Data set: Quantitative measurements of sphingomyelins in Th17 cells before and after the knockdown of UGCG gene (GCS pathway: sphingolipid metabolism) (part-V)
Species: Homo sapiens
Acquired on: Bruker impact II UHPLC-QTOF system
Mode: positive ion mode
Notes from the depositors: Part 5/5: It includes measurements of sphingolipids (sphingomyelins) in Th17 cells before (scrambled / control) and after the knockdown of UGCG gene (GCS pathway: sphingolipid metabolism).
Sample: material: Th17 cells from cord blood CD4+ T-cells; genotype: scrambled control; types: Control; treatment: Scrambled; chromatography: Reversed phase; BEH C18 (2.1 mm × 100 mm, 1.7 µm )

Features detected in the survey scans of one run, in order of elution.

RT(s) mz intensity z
393 878.541 6.2e3 1
393 826.532 5.0e3 1
393 534.521 3.9e3 1
393 890.432 2.9e3 1
393 574.513 2.7e3 -
393 720.790 2.1e3 -
393 841.521 1.8e3 1
393 720.349 1.4e3 -
393 803.657 1.4e3 -
393 721.406 1.3e3 -
393 670.557 1.3e3 -
393 666.636 1.3e3 -
393 624.232 6.4e3 1
393 549.484 6.0e3 1
393 567.495 2.6e3 1
393 856.437 1.7e3 1
393 619.563 1.5e3 -
393 552.530 1.3e3 -
393 918.478 1.3e3 -
393 399.322 1.1e3 -
393 756.601 1.1e3 -
393 616.460 9.6e2 -
394 629.416 3.5e3 1
394 285.240 3.1e3 -
394 311.255 2.7e3 -
394 827.505 1.7e3 1
394 908.728 1.2e3 -
394 368.422 1.1e3 -
394 558.505 1.1e4 1
394 523.468 1.1e4 1
394 745.617 7.5e3 -
394 671.426 6.0e3 1
394 655.562 2.5e3 1
394 972.725 1.8e3 1
394 541.478 1.7e3 -
394 593.506 1.3e3 -
394 954.716 1.1e3 -
394 274.090 1.1e3 -
395 818.562 1.0e4 1
395 313.271 4.7e3 1
